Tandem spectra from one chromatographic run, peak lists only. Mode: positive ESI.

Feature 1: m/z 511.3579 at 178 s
90.068 [24];
116.053 [11];
171.059 [16];
194.192 [5];
199.108 [9];
203.105 [6];
235.092 [2];
239.021 [5];
266.135 [6];
327.252 [4];
349.255 [2];
413.290 [20];
511.356 [100]

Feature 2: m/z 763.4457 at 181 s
364.238 [100];
365.239 [23];
366.243 [4];
763.447 [27]

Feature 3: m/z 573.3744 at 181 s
124.073 [2];
239.134 [1];
314.275 [1];
448.928 [1];
573.376 [100]

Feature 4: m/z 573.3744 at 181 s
123.074 [11];
281.202 [8];
308.143 [9];
430.333 [12];
443.259 [8];
453.307 [12];
509.264 [4];
510.411 [6];
528.352 [4];
555.389 [6];
573.370 [100]

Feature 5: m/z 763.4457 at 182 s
364.238 [100];
365.240 [18];
366.245 [3];
763.444 [22]

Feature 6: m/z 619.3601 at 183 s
391.150 [4];
416.277 [3];
450.278 [2];
619.364 [100]

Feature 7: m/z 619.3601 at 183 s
111.046 [13];
139.068 [12];
145.101 [9];
168.074 [7];
169.098 [22];
194.076 [9];
204.077 [4];
239.100 [3];
313.214 [7];
391.150 [10];
455.237 [9];
483.240 [5];
563.332 [13];
619.357 [100]

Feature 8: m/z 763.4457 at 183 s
364.238 [100];
365.243 [29];
366.248 [3];
763.451 [33]

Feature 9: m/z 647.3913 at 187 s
55.052 [1];
69.032 [1];
83.049 [2];
105.070 [4];
121.064 [1];
157.875 [1];
231.086 [1];
243.107 [1];
250.116 [1];
271.094 [1];
391.144 [1];
392.146 [1];
527.330 [1];
647.393 [100]

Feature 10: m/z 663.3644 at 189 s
488.364 [1];
551.331 [1];
602.215 [1];
619.391 [3];
660.977 [1];
663.366 [100]

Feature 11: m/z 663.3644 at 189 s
234.179 [4];
311.313 [2];
378.220 [3];
407.142 [5];
527.345 [3];
531.039 [5];
559.373 [8];
663.366 [100]

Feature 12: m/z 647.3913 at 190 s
249.161 [1];
419.354 [3];
443.305 [3];
515.348 [2];
517.332 [3];
606.422 [2];
643.449 [1];
647.390 [100]

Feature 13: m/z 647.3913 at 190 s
341.299 [2];
342.081 [4];
391.212 [3];
409.216 [3];
409.243 [1];
527.470 [1];
632.447 [1];
643.379 [1];
647.392 [100]

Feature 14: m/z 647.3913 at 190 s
57.069 [14];
149.131 [2];
195.118 [5];
230.164 [8];
283.241 [3];
335.222 [5];
341.087 [4];
366.276 [2];
391.149 [4];
391.210 [8];
392.217 [4];
527.322 [7];
630.455 [3];
647.395 [100]

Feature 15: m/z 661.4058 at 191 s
111.042 [4];
120.935 [2];
293.278 [3];
657.184 [1];
657.621 [3];
658.224 [1];
661.410 [100]

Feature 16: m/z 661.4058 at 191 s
255.155 [5];
278.126 [2];
311.295 [1];
519.302 [3];
552.322 [2];
630.433 [2];
661.402 [100]

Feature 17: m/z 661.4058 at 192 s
85.103 [8];
89.068 [8];
309.291 [5];
311.290 [13];
312.291 [9];
337.337 [13];
391.145 [19];
392.165 [9];
464.289 [9];
495.255 [11];
507.346 [7];
541.341 [8];
659.342 [6];
661.407 [100]

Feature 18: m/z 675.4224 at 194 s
111.047 [1];
675.425 [100]

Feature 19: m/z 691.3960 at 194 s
691.397 [100];
691.814 [1]

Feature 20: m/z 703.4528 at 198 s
582.533 [1];
703.454 [100]

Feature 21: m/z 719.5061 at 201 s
435.235 [50];
436.237 [14];
437.242 [1];
453.247 [2];
719.508 [100]

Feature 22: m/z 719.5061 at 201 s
435.236 [100];
436.238 [22];
437.244 [4];
453.245 [7];
454.243 [2]

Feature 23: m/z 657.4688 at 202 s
207.210 [1];
317.161 [2];
657.470 [100]

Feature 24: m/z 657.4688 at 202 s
71.086 [2];
84.088 [3];
99.113 [3];
243.096 [2];
317.171 [34];
318.180 [8];
320.203 [2];
373.195 [6];
374.194 [2];
381.303 [3];
435.296 [3];
491.016 [3];
601.398 [4];
657.470 [100]

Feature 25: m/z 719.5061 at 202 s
372.082 [2];
417.999 [4];
435.227 [15];
436.112 [2];
446.309 [4];
550.372 [2];
581.935 [3];
584.393 [2];
719.503 [100]

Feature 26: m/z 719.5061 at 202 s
210.162 [5];
435.235 [57];
436.230 [13];
436.257 [9];
437.270 [4];
447.897 [18];
453.236 [9];
719.498 [100]

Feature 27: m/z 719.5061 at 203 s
153.050 [5];
338.163 [2];
435.233 [100];
436.241 [15];
436.286 [7];
438.235 [3];
453.260 [3];
540.327 [5]

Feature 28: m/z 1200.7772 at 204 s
922.612 [1];
1200.786 [100]

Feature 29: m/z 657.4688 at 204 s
317.181 [5];
318.056 [1];
373.198 [5];
490.292 [4];
601.426 [3];
655.275 [1];
657.467 [100]

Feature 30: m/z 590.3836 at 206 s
132.059 [2];
160.050 [3];
170.079 [1];
265.151 [1];
283.214 [1];
287.193 [2];
323.218 [1];
353.234 [1];
440.244 [1];
456.297 [1];
482.274 [1];
558.359 [1];
587.414 [1];
590.384 [100]

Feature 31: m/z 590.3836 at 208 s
95.055 [1];
196.080 [1];
196.114 [1];
227.142 [4];
252.122 [1];
328.231 [4];
338.914 [1];
339.231 [1];
341.196 [2];
363.225 [2];
455.258 [1];
507.362 [1];
558.349 [1];
590.384 [100]

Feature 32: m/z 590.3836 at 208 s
131.107 [2];
169.070 [3];
233.090 [2];
350.225 [2];
363.219 [2];
364.228 [2];
368.256 [2];
369.258 [2];
424.252 [2];
455.259 [4];
558.352 [5];
559.382 [2];
573.352 [2];
590.383 [100]

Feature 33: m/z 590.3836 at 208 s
156.075 [28];
224.142 [31];
264.134 [39];
265.102 [25];
345.213 [26];
356.168 [34];
377.222 [29];
440.246 [100];
441.245 [37];
455.271 [29];
558.358 [60];
559.351 [26];
560.364 [29];
590.385 [98]

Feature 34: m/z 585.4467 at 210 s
348.974 [2];
427.212 [1];
517.962 [1];
553.425 [2];
555.487 [3];
583.415 [2];
585.447 [100]

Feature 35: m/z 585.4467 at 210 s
133.086 [5];
228.737 [4];
287.261 [6];
377.216 [1];
380.210 [3];
549.636 [5];
564.315 [5];
585.450 [100]

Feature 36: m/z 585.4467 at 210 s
121.065 [37];
165.090 [66];
192.035 [23];
362.218 [17];
438.223 [6];
503.366 [5];
543.387 [15];
549.626 [6];
585.444 [100]

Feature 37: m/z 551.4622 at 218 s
133.082 [4];
267.141 [5];
304.053 [1];
360.049 [1];
391.984 [1];
551.464 [100]

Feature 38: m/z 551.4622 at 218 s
83.083 [4];
85.100 [3];
131.087 [4];
133.082 [5];
234.181 [3];
268.267 [3];
359.196 [7];
368.999 [2];
463.343 [2];
509.834 [2];
538.408 [4];
539.340 [2];
548.041 [1];
551.464 [100]

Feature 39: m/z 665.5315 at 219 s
81.075 [1];
87.044 [1];
283.254 [1];
661.808 [1];
665.534 [100]

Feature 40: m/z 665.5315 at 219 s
89.059 [3];
109.099 [3];
238.122 [1];
309.281 [1];
311.290 [5];
348.096 [1];
384.300 [1];
409.293 [2];
541.256 [1];
557.404 [1];
663.408 [2];
665.533 [100]

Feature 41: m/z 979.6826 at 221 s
548.819 [1];
695.408 [8];
696.418 [1];
937.461 [1];
966.530 [1];
973.446 [1];
976.649 [1];
979.683 [100]

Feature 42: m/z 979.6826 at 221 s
160.106 [1];
233.166 [1];
453.973 [2];
478.650 [1];
695.413 [22];
696.412 [6];
696.694 [1];
697.412 [1];
922.873 [1];
923.493 [1];
959.709 [1];
973.648 [1];
974.013 [1];
979.687 [100]

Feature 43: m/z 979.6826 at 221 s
695.414 [100];
696.414 [40];
697.418 [9];
698.418 [3];
713.428 [3];
714.420 [2];
979.685 [17]

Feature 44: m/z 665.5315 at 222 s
198.241 [1];
497.257 [1];
609.402 [1];
665.533 [100]

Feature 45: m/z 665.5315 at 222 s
57.068 [4];
139.072 [1];
336.366 [2];
391.279 [2];
439.201 [3];
440.195 [2];
495.255 [2];
496.268 [3];
497.277 [4];
533.977 [1];
552.322 [2];
606.944 [1];
647.517 [2];
665.531 [100]

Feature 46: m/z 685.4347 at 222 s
685.438 [100]

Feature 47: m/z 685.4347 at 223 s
323.687 [1];
685.439 [100]

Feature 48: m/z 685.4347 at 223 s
685.435 [100];
685.809 [1]

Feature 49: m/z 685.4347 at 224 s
685.438 [100]

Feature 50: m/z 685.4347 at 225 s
685.439 [100]

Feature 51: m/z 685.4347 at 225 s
685.437 [100];
685.767 [1]

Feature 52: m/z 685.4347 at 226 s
685.437 [100];
685.618 [1];
685.786 [1]

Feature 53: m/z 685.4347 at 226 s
402.923 [1];
685.438 [100]

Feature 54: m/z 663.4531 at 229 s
57.068 [42];
82.071 [6];
311.300 [6];
327.077 [11];
383.135 [7];
383.151 [7];
439.199 [46];
439.535 [6];
440.212 [13];
495.264 [100];
496.265 [53];
497.269 [7];
551.326 [13];
552.330 [14]

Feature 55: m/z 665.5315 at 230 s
661.396 [1];
662.871 [1];
665.532 [100]

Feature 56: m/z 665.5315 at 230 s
95.059 [1];
118.077 [2];
283.258 [1];
311.282 [1];
327.071 [5];
384.133 [2];
385.143 [1];
440.202 [5];
441.210 [2];
496.269 [2];
497.277 [4];
498.273 [4];
553.329 [2];
665.532 [100]

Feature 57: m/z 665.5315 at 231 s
99.079 [1];
464.891 [1];
597.940 [1];
665.533 [100]

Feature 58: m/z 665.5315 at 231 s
226.952 [1];
347.310 [1];
439.193 [1];
553.322 [1];
553.858 [1];
609.397 [1];
648.989 [1];
665.534 [100]

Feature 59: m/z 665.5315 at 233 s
57.070 [7];
311.301 [2];
311.759 [2];
312.289 [2];
384.146 [2];
440.208 [2];
441.195 [2];
495.253 [2];
496.257 [4];
497.274 [1];
498.266 [1];
499.271 [1];
653.356 [2];
665.528 [100]

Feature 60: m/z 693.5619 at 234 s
373.921 [1];
693.564 [100]

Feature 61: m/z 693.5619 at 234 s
73.029 [1];
116.051 [2];
410.285 [1];
436.351 [1];
437.325 [1];
438.321 [2];
440.274 [1];
514.262 [1];
687.001 [1];
689.839 [1];
690.562 [1];
693.565 [100]

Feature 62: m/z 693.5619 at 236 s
197.113 [1];
311.301 [1];
409.286 [1];
523.438 [1];
598.098 [1];
690.057 [1];
693.565 [100]

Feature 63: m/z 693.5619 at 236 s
311.308 [2];
409.307 [2];
439.297 [1];
471.326 [1];
667.372 [1];
693.561 [100]

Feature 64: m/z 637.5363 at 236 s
333.942 [1];
378.259 [8];
433.058 [5];
535.966 [1];
621.535 [1];
637.534 [100]

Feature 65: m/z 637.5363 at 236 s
283.265 [3];
292.161 [2];
310.271 [1];
392.162 [2];
490.438 [3];
509.252 [4];
593.464 [1];
596.002 [1];
622.605 [2];
637.536 [100]

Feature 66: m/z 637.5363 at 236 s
154.078 [11];
255.223 [18];
283.254 [11];
283.272 [9];
285.275 [4];
310.283 [8];
311.290 [29];
312.293 [9];
312.317 [4];
355.265 [3];
360.180 [4];
372.341 [5];
635.091 [4];
637.535 [100]

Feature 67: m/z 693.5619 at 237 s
677.371 [1];
689.366 [1];
693.563 [100]

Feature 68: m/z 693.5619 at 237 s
378.244 [2];
424.996 [2];
491.944 [2];
496.304 [3];
693.566 [100]

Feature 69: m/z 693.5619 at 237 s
135.121 [17];
304.203 [10];
364.234 [2];
375.318 [6];
380.231 [5];
482.427 [5];
690.720 [4];
691.529 [1];
693.562 [100]

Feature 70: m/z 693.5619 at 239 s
359.320 [3];
527.778 [1];
551.502 [2];
558.783 [2];
586.757 [1];
628.806 [1];
679.444 [3];
693.561 [100]

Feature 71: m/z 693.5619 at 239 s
160.031 [3];
304.064 [2];
333.240 [4];
340.353 [1];
434.877 [2];
680.229 [3];
693.561 [100]

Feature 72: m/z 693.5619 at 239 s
80.949 [6];
160.036 [9];
297.286 [3];
311.288 [11];
420.155 [5];
451.232 [2];
502.932 [2];
514.301 [5];
660.371 [5];
678.560 [1];
690.384 [2];
690.448 [2];
693.560 [100]

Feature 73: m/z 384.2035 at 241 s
67.041 [100];
91.007 [16];
95.009 [44];
103.038 [48];
134.065 [26];
135.867 [42];
185.102 [55]

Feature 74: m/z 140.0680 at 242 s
51.940 [12];
52.999 [25];
80.993 [16];
83.941 [22];
96.078 [58];
96.924 [31];
98.924 [9];
98.963 [7];
109.961 [10];
112.088 [15];
112.917 [12];
114.877 [11];
115.861 [17];
140.070 [100]

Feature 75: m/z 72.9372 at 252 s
56.941 [100];
72.935 [49]

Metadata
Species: Antarctic bacteria
Acquired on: Agilent QTOF
Preparation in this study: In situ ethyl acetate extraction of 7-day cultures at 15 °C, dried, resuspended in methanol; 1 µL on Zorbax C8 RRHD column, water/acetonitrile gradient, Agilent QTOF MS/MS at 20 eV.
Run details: treatment: sodium nitroprusside (SNP); medium: SCA
Dataset: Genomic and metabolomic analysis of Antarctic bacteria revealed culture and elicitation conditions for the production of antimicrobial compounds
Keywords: Metabolome, Antarctic, Bacteria
MassIVE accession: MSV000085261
